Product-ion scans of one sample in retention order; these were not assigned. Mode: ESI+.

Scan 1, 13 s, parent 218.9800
84.0810 = 1, 84.9597 = 4, 116.9881 = 1, 134.9984 = 3,
153.0091 = 1, 162.9935 = 4, 172.9776 = 3, 182.9627 = 1,
190.9886 = 24, 191.9886 = 3, 200.9729 = 16, 201.9740 = 2,
218.9836 = 100

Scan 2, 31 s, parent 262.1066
70.0657 = 18, 84.0446 = 10, 84.0808 = 42, 86.0965 = 66,
87.1000 = 9, 91.0540 = 70, 96.0446 = 8, 97.0288 = 7,
103.0546 = 21, 108.0446 = 11, 112.0396 = 7, 116.1072 = 7,
120.0808 = 39, 129.1022 = 8, 130.0650 = 68, 130.0868 = 10,
131.0493 = 11, 136.0759 = 8, 148.0604 = 8, 156.0805 = 70,
162.0413 = 8, 170.0970 = 9, 180.0667 = 8, 198.0913 = 46,
216.1017 = 55, 216.1213 = 7, 244.0981 = 9, 262.1054 = 100

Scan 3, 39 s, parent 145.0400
84.9598 = 19, 97.0076 = 7, 98.0962 = 4, 117.0699 = 4,
118.0650 = 4, 121.9663 = 15, 122.0191 = 100, 128.0491 = 10

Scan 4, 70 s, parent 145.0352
84.9596 = 20, 97.0076 = 9, 118.0651 = 4, 121.9662 = 9,
122.0191 = 100

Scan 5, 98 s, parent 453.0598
78.9403 = 4, 162.0561 = 4, 238.0394 = 7, 256.0499 = 5,
264.0174 = 100, 264.0429 = 4, 282.0282 = 93, 282.0569 = 5,
439.3456 = 4, 453.0608 = 42

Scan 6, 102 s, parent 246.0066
56.9652 = 5, 69.0700 = 4, 86.0964 = 100, 87.0997 = 4,
132.0291 = 7, 192.0330 = 3, 206.0121 = 9, 220.0280 = 19,
236.0230 = 15, 238.0383 = 33

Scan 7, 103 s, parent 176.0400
55.0331 = 15, 56.9651 = 92, 64.0611 = 13, 74.9756 = 16,
101.1194 = 15, 133.0140 = 35, 142.0196 = 81, 146.0599 = 100,
153.0260 = 30

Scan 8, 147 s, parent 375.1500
55.0549 = 5, 58.8965 = 6, 70.0653 = 14, 84.0808 = 15,
86.0965 = 17, 128.0705 = 16, 129.1020 = 12, 163.0763 = 8,
189.1238 = 9, 204.0633 = 13, 217.9772 = 7, 285.2629 = 7,
375.1509 = 100

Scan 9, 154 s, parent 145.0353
84.9598 = 12, 97.0075 = 7, 117.0698 = 9, 118.0648 = 4,
121.9661 = 10, 122.0190 = 100, 130.0777 = 4

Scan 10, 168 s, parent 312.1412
69.8890 = 4, 82.0651 = 9, 84.0809 = 10, 86.0965 = 10,
247.1793 = 6, 294.1312 = 7, 295.0965 = 6, 312.1421 = 100

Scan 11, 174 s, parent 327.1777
51.0169 = 3, 70.0654 = 4, 72.0810 = 4, 81.0702 = 5,
84.0810 = 8, 86.0967 = 6, 101.0056 = 4, 152.0709 = 5,
189.2247 = 4, 208.1773 = 4, 244.7263 = 4, 265.1769 = 9,
327.1773 = 100

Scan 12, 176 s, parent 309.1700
69.0701 = 63, 81.0695 = 100, 84.0805 = 84, 84.9452 = 46,
86.0960 = 57, 101.0594 = 52, 107.0851 = 67, 227.2729 = 53,
291.1917 = 64, 292.1520 = 57

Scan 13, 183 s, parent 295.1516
69.9676 = 6, 120.0810 = 9, 136.0762 = 7, 195.0925 = 7,
295.1508 = 100

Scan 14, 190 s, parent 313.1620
70.0653 = 7, 84.0808 = 15, 86.0961 = 7, 120.0798 = 7,
124.0754 = 10, 131.0849 = 7, 313.1599 = 100

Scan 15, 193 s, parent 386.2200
67.0918 = 4, 84.0806 = 6, 164.0362 = 6, 199.0933 = 6,
215.9284 = 5, 268.0551 = 5, 283.0579 = 5, 293.9597 = 5,
301.0126 = 5, 386.2214 = 100

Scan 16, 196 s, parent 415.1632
86.0967 = 10, 227.0586 = 34, 245.0692 = 100, 246.0740 = 4,
263.0795 = 45, 415.1607 = 30

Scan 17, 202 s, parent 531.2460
110.0714 = 11, 156.0776 = 8, 241.1102 = 18, 259.1216 = 12,
267.0906 = 13, 285.1001 = 100, 286.1043 = 4, 303.1104 = 40,
450.2943 = 4, 495.2257 = 26

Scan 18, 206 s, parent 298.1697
53.9813 = 11, 145.1656 = 14, 216.8952 = 19, 241.8476 = 17,
269.1070 = 30, 298.1703 = 100

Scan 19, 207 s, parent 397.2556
64.0654 = 3, 70.0651 = 3, 78.9056 = 3, 82.9966 = 3,
84.0808 = 4, 163.8880 = 3, 200.0962 = 3, 223.9122 = 4,
330.8935 = 4, 379.1698 = 6, 397.2584 = 100

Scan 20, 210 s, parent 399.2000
84.0809 = 9, 179.0681 = 7, 253.2640 = 7, 325.3226 = 8,
381.1845 = 11, 399.1987 = 100

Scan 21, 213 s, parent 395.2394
84.0807 = 8, 113.1162 = 5, 229.0838 = 6, 377.2298 = 20,
395.2421 = 100

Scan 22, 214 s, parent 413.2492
70.0654 = 6, 86.0968 = 7, 91.9416 = 6, 108.8791 = 6,
167.1608 = 6, 177.0544 = 13, 295.1175 = 7, 395.2404 = 14,
413.2546 = 100

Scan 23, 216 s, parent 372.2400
91.9136 = 7, 99.0927 = 6, 249.2908 = 8, 263.8171 = 6,
281.0760 = 6, 313.1064 = 31, 355.1173 = 28, 372.2448 = 100

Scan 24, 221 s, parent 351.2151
53.0558 = 3, 62.0826 = 3, 71.0077 = 3, 84.0806 = 3,
149.0604 = 5, 194.8868 = 3, 204.1958 = 3, 226.0528 = 4,
315.1959 = 5, 319.0594 = 7, 323.0925 = 5, 333.2050 = 7,
351.2141 = 100

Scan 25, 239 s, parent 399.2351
70.0656 = 72, 83.0492 = 70, 86.0647 = 73, 227.1273 = 85,
337.2683 = 100

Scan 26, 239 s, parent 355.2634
57.0341 = 3, 81.0704 = 6, 84.0811 = 4, 93.0698 = 5,
95.0855 = 6, 101.0599 = 5, 105.0699 = 6, 107.0858 = 4,
119.0860 = 6, 119.8624 = 3, 133.1017 = 8, 135.1166 = 4,
145.1016 = 7, 157.1021 = 4, 159.1175 = 8, 160.1215 = 3,
161.1326 = 4, 171.1183 = 4, 173.1338 = 5, 199.1474 = 5,
209.1321 = 4, 213.1652 = 6, 219.8920 = 4, 319.2432 = 4,
337.2534 = 6, 355.2625 = 100

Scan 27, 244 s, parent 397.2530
81.0702 = 8, 93.0703 = 7, 95.0852 = 7, 107.0852 = 8,
119.0857 = 12, 145.1016 = 9, 147.1177 = 7, 155.8149 = 6,
159.1168 = 14, 291.7487 = 7, 327.0723 = 6, 352.2587 = 7,
379.2485 = 8, 379.2973 = 9, 397.2564 = 100

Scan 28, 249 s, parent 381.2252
60.0703 = 4, 61.0839 = 4, 72.0811 = 14, 81.0700 = 7,
89.1074 = 4, 93.0694 = 4, 95.0855 = 4, 107.8674 = 3,
169.1034 = 4, 224.2199 = 4, 249.1954 = 7, 319.1892 = 4,
363.1779 = 6, 363.2172 = 6, 381.2251 = 100

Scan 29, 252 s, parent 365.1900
95.0859 = 4, 112.9598 = 4, 116.8952 = 4, 132.9820 = 4,
183.1149 = 6, 347.1830 = 8, 365.1930 = 100

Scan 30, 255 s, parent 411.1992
68.0822 = 12, 81.0702 = 17, 84.0810 = 26, 91.0545 = 16,
107.0853 = 24, 125.0968 = 22, 130.0855 = 14, 137.0958 = 14,
161.8746 = 14, 246.7368 = 14, 285.3320 = 18, 411.1968 = 100

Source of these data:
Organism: Mus musculus
Mass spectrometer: Q Exactive
Study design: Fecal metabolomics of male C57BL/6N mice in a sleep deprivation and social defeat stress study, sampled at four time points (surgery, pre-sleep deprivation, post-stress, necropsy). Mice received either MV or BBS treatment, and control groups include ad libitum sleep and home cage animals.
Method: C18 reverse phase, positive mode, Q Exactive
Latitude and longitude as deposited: 42.06 N, 87.67 W
Time: post stress
Sleep: sleep deprivation
Strain: C57BL/6N
Material: stool
Extract: methanol-water (1:1)
Treatment: BBS (control)
Dataset: ONR Primary - Stool
Repository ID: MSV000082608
